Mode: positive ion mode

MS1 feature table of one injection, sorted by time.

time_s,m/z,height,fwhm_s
204,553.292,4.2e3,3
204,629.535,3.0e3,2
205,932.942,1.1e4,4
205,881.336,5.7e3,3
205,268.083,4.4e3,2
205,654.015,3.9e3,2
205,881.500,3.7e3,4
205,784.815,3.3e3,2
205,942.652,3.2e3,2
205,784.609,3.2e3,2
205,612.838,1.9e4,2
205,991.190,1.7e4,2
205,613.590,9.4e3,2
205,816.781,6.0e3,2
205,518.112,5.9e3,1
205,952.129,5.7e3,5
205,997.371,4.9e3,3
205,910.863,4.7e3,4
205,732.140,4.6e3,2
205,602.327,3.4e3,2
205,942.533,3.2e3,4
205,622.574,3.0e3,2
205,933.123,1.0e4,6
205,732.388,7.2e3,3
205,118.064,6.6e3,2
205,346.182,6.2e3,2
205,933.298,5.5e3,3
205,775.997,5.3e3,3
206,991.435,1.1e4,2
206,771.729,5.2e3,2
206,991.688,3.5e3,1
206,203.063,1.2e4,3
206,312.049,4.9e3,2
206,554.159,4.6e3,2
206,538.188,3.4e3,2
206,368.362,3.4e3,2
206,391.209,2.9e3,7
206,758.568,4.0e3,18
206,678.690,3.7e3,2
206,223.570,3.1e3,2
206,672.022,3.0e3,2
206,805.185,2.9e3,1
207,255.088,3.1e3,2
207,740.378,3.9e3,3
207,760.583,3.9e3,13
207,219.896,3.4e3,32
207,632.831,1.2e4,2
207,118.121,6.8e3,4
207,592.705,3.1e3,2
207,759.195,1.2e4,3
207,758.993,1.2e4,3
207,759.396,9.8e3,3
207,632.663,9.3e3,3
207,759.591,7.0e3,3
207,758.791,6.3e3,3
207,633.161,4.8e3,2
207,632.498,4.8e3,3
207,801.172,4.5e3,3
207,801.423,4.5e3,3
207,948.487,3.9e3,3
207,260.925,3.2e3,17
208,948.743,3.9e3,2
208,752.913,3.8e3,3
208,604.479,3.2e3,2
208,719.040,3.1e3,2
208,638.015,5.5e3,2
208,724.971,5.1e3,3
208,725.172,4.4e3,3
208,199.188,3.9e3,168
208,725.374,3.8e3,3
208,604.312,3.2e3,2
209,770.150,1.2e4,2
209,727.888,8.6e3,2
209,616.320,8.6e3,3
209,616.522,7.5e3,2
209,769.899,7.1e3,3
209,727.635,5.5e3,2
209,616.118,5.3e3,2
209,616.721,4.7e3,2
209,766.150,4.5e3,2
209,608.731,3.4e3,2
209,779.633,3.2e3,2
209,288.124,6.5e3,2
209,304.247,1.4e4,2
210,838.727,2.9e3,2
210,620.061,1.9e4,2
210,611.078,1.8e4,2
210,619.811,1.4e4,2
210,606.070,1.3e4,2
210,826.079,1.1e4,2
210,605.821,1.0e4,2
210,820.754,6.9e3,2
210,601.569,6.3e3,2
210,654.858,5.4e3,2
210,496.249,4.7e3,3
210,496.048,4.0e3,2
210,744.732,3.8e3,3
210,774.076,3.4e3,2
210,833.401,3.2e3,2
210,615.819,2.9e3,3
210,331.208,1.1e4,4
210,628.334,5.8e3,2
210,629.546,4.3e3,2
210,601.320,4.1e3,3
210,991.314,3.7e3,3
210,496.449,3.6e3,2
210,628.080,3.6e3,2
210,629.295,3.5e3,3
210,837.108,3.1e3,2
210,809.000,3.0e3,3
211,129.978,3.0e3,7
211,318.877,1.3e4,1
211,100.111,4.2e3,3
211,216.950,3.6e3,79
211,860.783,1.2e4,2
211,655.580,7.5e3,2
211,98.984,6.4e3,2
211,692.854,3.7e3,3
211,183.078,3.6e3,2
211,236.168,3.1e3,6
212,645.842,2.1e4,2
212,491.034,4.7e3,2
212,655.830,4.7e3,2
212,195.099,4.1e3,3
212,524.666,3.9e3,2
212,908.183,3.9e3,3
212,252.090,3.8e3,2
212,524.868,3.2e3,2
212,659.408,2.1e4,3
212,659.160,1.4e4,2
212,659.910,8.2e3,2
212,878.541,4.9e3,3
212,668.895,4.1e3,2
213,193.131,7.0e3,2
213,660.180,4.2e3,2
213,551.786,1.9e4,2
213,815.239,1.9e4,2
213,814.986,1.9e4,2
213,814.736,1.1e4,2
213,659.781,6.2e3,3
213,659.981,6.0e3,2
213,842.461,5.3e3,2
213,824.473,4.4e3,2
213,652.190,3.7e3,3
213,274.965,3.6e3,9
213,652.391,3.4e3,2
213,570.759,3.2e3,2
213,842.213,3.0e3,2
214,711.184,9.8e3,3
214,888.476,8.8e3,2
214,888.726,8.4e3,2
214,711.382,7.8e3,2
214,257.975,7.8e3,28
214,847.712,2.4e4,2
214,679.174,1.6e4,3
214,686.364,1.1e4,2
214,686.160,1.1e4,3
214,710.983,1.0e4,2
214,857.448,1.0e4,2
214,857.698,8.5e3,2
214,686.563,7.5e3,2
214,685.960,6.2e3,2
214,710.782,5.6e3,2
214,174.184,5.1e3,2
214,711.587,4.7e3,2
214,888.223,4.5e3,2
214,853.713,4.1e3,2
214,236.999,3.8e3,45
214,853.455,3.7e3,2
214,571.968,3.4e3,2
214,683.169,3.2e3,3
214,682.966,3.2e3,2
214,572.137,3.1e3,2
214,857.202,5.0e3,2
214,686.763,4.5e3,2
214,786.918,3.7e3,2
215,680.876,6.1e3,2
215,681.128,4.9e3,2
215,674.363,3.7e3,2
215,836.692,3.6e3,2
215,836.444,3.5e3,2
215,680.627,3.5e3,2
215,209.201,3.5e3,3
216,641.359,3.3e3,2
216,760.408,8.5e3,3
216,838.136,5.9e3,3
216,770.145,3.0e3,2
216,760.659,1.3e4,2
216,838.147,6.4e3,3
217,671.389,1.3e4,2
217,236.168,7.2e3,4
217,355.172,3.7e3,3
217,607.300,3.2e3,3
217,149.059,2.0e4,2
217,217.104,1.3e4,3
217,118.064,9.4e3,3
217,577.643,8.4e3,2
217,867.445,7.3e3,2
217,295.049,6.6e3,3
217,199.130,6.1e3,2
